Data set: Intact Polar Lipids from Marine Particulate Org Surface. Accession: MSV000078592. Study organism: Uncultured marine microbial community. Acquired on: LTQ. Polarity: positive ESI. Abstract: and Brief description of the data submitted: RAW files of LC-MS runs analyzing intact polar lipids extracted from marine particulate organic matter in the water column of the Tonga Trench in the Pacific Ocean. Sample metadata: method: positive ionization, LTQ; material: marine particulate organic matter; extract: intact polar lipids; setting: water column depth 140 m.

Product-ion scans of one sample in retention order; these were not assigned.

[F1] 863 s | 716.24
#m/z (Th)	Rel. Int.
283.1767	7
285.1780	100
309.2692	49
310.1334	2
311.2109	6
517.3238	4
518.3875	18
519.4842	33
535.2261	6
536.3661	26
537.2605	49
554.5355	7
574.8480	4
575.5821	5
591.3638	5
612.2404	11
613.2331	5
655.1483	9
656.3041	4
657.2077	3
671.3886	3
680.5643	4
681.4470	13
683.2003	4
685.1708	3
697.3823	11
698.3281	11
699.2829	19

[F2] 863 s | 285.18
#m/z (Th)	Rel. Int.
79.1056	6
83.0687	10
95.1010	62
109.1337	6
111.0864	9
123.0503	20
131.1089	5
142.9174	6
153.1248	8
173.1606	15
211.1083	61
229.2167	100
246.2314	5

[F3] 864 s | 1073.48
#m/z (Th)	Rel. Int.
311.2362	4
313.2546	18
314.3465	3
322.8035	3
385.3083	4
397.2770	5
415.1594	100
416.2269	17
511.2755	5
513.2574	3
527.1824	5
528.2341	3
529.3073	9
531.2483	3
623.5367	4
641.4691	16
642.4305	4
727.4118	31
728.4744	9
799.4950	4
877.4070	4
878.3542	3
1036.7830	3
1037.6150	5
1053.4329	6
1054.4291	4
1055.5681	17
1056.7067	6

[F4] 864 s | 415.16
#m/z (Th)	Rel. Int.
123.0978	2
125.0952	2
137.0818	3
143.0544	1
151.0399	3
159.0106	1
219.1966	2
221.2238	4
237.1635	15
239.0771	100
240.2443	2
255.1597	2
322.8895	23
333.2639	1
361.3002	4
397.1961	20

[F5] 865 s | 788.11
#m/z (Th)	Rel. Int.
241.2042	8
257.0521	8
259.2280	5
305.1810	9
331.1446	20
332.1801	8
333.2228	83
334.2460	33
335.3290	7
359.1669	6
495.2863	7
497.3472	4
503.3311	7
515.3489	12
516.4542	8
589.4930	11
590.4863	15
592.8967	8
607.3609	100
608.3987	89
647.8616	20
751.3445	14
752.3508	22
754.3814	13
755.4334	14
768.5366	12
769.3197	12
770.2185	13

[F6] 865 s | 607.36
#m/z (Th)	Rel. Int.
241.0952	28
251.1102	20
255.2129	38
257.2348	48
259.2370	50
261.1397	25
297.3440	19
305.2985	17
323.1740	19
329.2458	27
331.3375	48
332.3204	19
333.3113	56
335.4008	49
337.2128	18
347.2065	17
377.4028	19
413.4144	26
497.3247	44
498.3292	22
514.5633	20
515.3268	78
516.3566	66
533.2314	33
534.5169	61
561.4575	24
589.4772	100
590.4775	98

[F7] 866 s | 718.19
#m/z (Th)	Rel. Int.
283.2102	3
284.3047	4
285.2084	100
286.2737	46
309.1481	22
310.1981	21
311.2374	37
312.2779	3
467.2893	3
507.0709	3
519.4160	7
520.4240	17
521.5111	18
536.6214	6
537.6059	28
538.2961	23
539.0650	50
554.4824	7
555.3419	4
575.4920	3
577.5427	3
682.4377	10
685.4382	3
687.2658	3
698.5212	5
699.2364	10
700.1855	11
701.0286	5

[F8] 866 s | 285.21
#m/z (Th)	Rel. Int.
79.0165	4
81.0590	27
82.9825	25
83.9263	2
85.0450	12
88.9906	8
91.0528	3
95.0680	62
96.0052	11
97.0478	21
98.1051	3
100.9413	6
109.1068	40
111.0581	19
116.9210	4
123.0815	63
123.9350	3
131.1656	2
135.1649	4
137.0927	19
138.1003	3
146.0339	3
151.1996	12
193.9795	3
211.1435	51
212.2558	5
229.2358	100
230.2690	33

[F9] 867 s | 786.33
#m/z (Th)	Rel. Int.
241.2303	5
257.2137	6
259.2659	4
305.2419	6
331.1257	30
332.2056	12
333.2995	74
335.3923	8
359.3221	7
495.3698	4
497.4038	5
503.3425	5
515.4563	11
533.3030	4
588.4736	7
589.4924	17
591.8183	22
592.9980	5
605.4082	9
606.4204	30
607.4288	100
750.4848	12
751.5008	16
753.6099	5
754.5484	13
767.6320	12
768.5103	11
769.3581	8

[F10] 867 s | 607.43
#m/z (Th)	Rel. Int.
201.2555	15
229.1024	26
239.1844	11
241.1046	15
253.0217	28
255.1645	12
257.2136	14
309.1538	11
323.1199	10
331.3066	24
332.1136	11
347.2448	12
351.1428	22
355.3717	23
416.5001	16
425.4478	10
467.4737	15
469.3306	18
486.7264	13
497.4062	19
514.0751	23
515.4382	100
523.1959	13
535.4608	17
547.4057	17
563.5548	11
588.3930	20
589.4728	83

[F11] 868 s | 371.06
#m/z (Th)	Rel. Int.
116.9327	4
158.9756	1
160.9214	2
194.9203	43
196.0543	1
203.0566	3
234.7902	1
237.0070	3
252.8501	3
268.9404	8
286.9091	3
295.0249	14
311.0459	25
313.0618	2
314.1305	5
315.2009	1
328.9432	100
330.0558	3
353.0042	29
354.0677	2
355.0819	2

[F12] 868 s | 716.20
#m/z (Th)	Rel. Int.
283.2018	16
285.1969	100
309.1754	47
310.2451	9
311.1681	5
507.1750	5
517.4502	7
518.3370	36
519.5003	37
535.3640	23
536.4678	59
537.3763	36
554.3859	12
575.5219	11
591.3123	11
612.1818	11
613.2923	8
655.2728	23
656.1724	6
659.7131	5
680.6050	11
681.4801	12
683.0603	8
685.3199	6
696.4860	12
697.3304	22
698.2797	22
699.3909	24
